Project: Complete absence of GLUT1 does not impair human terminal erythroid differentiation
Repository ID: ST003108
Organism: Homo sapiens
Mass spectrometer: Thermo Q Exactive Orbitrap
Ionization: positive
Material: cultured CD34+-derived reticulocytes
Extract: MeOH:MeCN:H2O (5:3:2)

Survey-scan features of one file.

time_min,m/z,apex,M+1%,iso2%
1.79,285.064,8.0e5,-,-
1.79,187.087,5.1e5,-,-
1.79,291.072,4.9e5,13,-
1.79,296.207,4.5e5,-,-
1.79,132.081,4.4e5,-,-
1.79,146.060,4.2e5,-,-
1.79,279.180,4.1e5,-,-
1.79,170.060,3.8e5,-,-
1.79,118.066,3.8e5,-,-
1.79,331.109,3.7e5,-,-
1.79,383.134,3.1e5,-,-
1.79,248.105,3.1e5,-,-
1.79,292.166,2.8e5,-,-
1.79,496.340,2.5e5,26,-
1.79,342.054,2.5e5,-,-
1.80,340.233,6.7e5,-,-
1.80,384.259,7.1e5,-,-
1.80,428.286,5.6e5,-,-
1.80,251.185,3.3e5,-,-
1.80,273.167,3.0e5,-,-
1.80,182.081,2.8e5,-,-
1.81,472.312,4.7e5,-,-
1.81,516.338,3.2e5,-,-
1.82,115.076,4.5e6,7,-
1.82,97.065,7.1e5,7,-
1.82,137.133,4.8e5,13,-
1.82,69.071,4.0e5,-,-
1.82,188.201,6.4e6,12,-
1.83,246.243,2.5e6,14,-
1.83,154.990,1.3e6,-,-
1.83,182.985,5.6e5,5,66
1.83,172.956,3.3e5,-,-
1.83,225.043,2.6e5,-,-
1.84,149.045,1.3e7,4,7
1.84,190.071,4.2e6,6,6
1.84,110.020,3.0e6,-,-
1.84,167.055,1.4e6,-,-
1.84,150.044,1.3e6,-,-
1.84,139.988,1.2e6,-,-
1.84,114.074,1.2e6,-,-
1.84,99.513,1.0e6,-,-
1.84,90.508,7.9e5,-,-
1.84,177.040,7.1e5,-,-
1.84,151.024,5.8e5,-,-
1.84,115.964,5.3e5,-,-
1.84,141.983,4.5e5,6,15
1.84,191.071,4.1e5,-,-
1.84,91.505,3.1e5,-,-
1.84,73.048,2.8e5,-,-
1.84,174.040,2.7e5,-,-
1.84,192.050,2.4e5,-,-
1.84,111.021,2.9e6,-,-
1.84,112.018,1.1e6,-,-
1.84,100.511,3.5e5,-,-
1.86,109.102,9.7e6,9,-
1.86,615.179,3.7e6,40,8
1.86,127.112,1.0e6,9,-
1.86,163.133,6.1e5,9,-
1.86,245.047,2.8e5,-,-
1.86,185.115,2.8e5,-,-
1.86,156.991,3.7e5,-,-
1.86,111.522,2.4e5,-,-
1.88,216.196,2.5e5,-,-
1.89,160.043,7.2e5,-,-
1.89,335.106,5.5e5,18,-
1.89,176.071,3.8e5,-,-
1.90,274.274,6.4e6,17,-
1.90,226.180,1.6e6,14,-
1.90,244.191,5.8e5,13,-
1.90,301.285,5.3e5,-,-
1.90,266.172,4.6e5,-,-
1.90,315.134,3.4e5,-,-
1.90,203.062,2.5e5,-,-
1.91,280.136,1.2e6,16,-
1.91,427.266,7.6e5,22,-
1.92,200.237,1.9e6,13,-
1.93,288.289,2.4e5,-,-
1.93,214.253,5.3e6,16,1
1.93,230.248,1.1e6,15,-
1.94,186.131,1.1e6,9,-
1.94,343.295,8.3e5,20,-
1.94,214.180,6.7e5,11,-
1.94,236.162,3.0e5,-,-
1.94,365.277,2.9e5,-,-
1.96,166.086,9.4e5,10,-
1.96,295.227,6.1e5,19,-
1.96,331.248,5.6e5,17,-
1.96,353.229,4.5e5,18,-
1.96,302.305,2.8e5,19,-
1.96,313.237,2.6e5,20,-
1.96,242.248,2.6e5,-,-
1.97,427.266,3.3e5,22,-
1.97,281.051,2.8e5,-,-
1.98,211.133,4.1e5,12,-
1.98,136.022,3.6e5,-,-
1.98,300.289,3.2e5,19,-
1.99,228.268,2.5e6,16,-
2.00,304.299,1.4e7,23,2
2.00,228.196,3.6e6,14,1
2.00,250.178,1.5e6,15,-
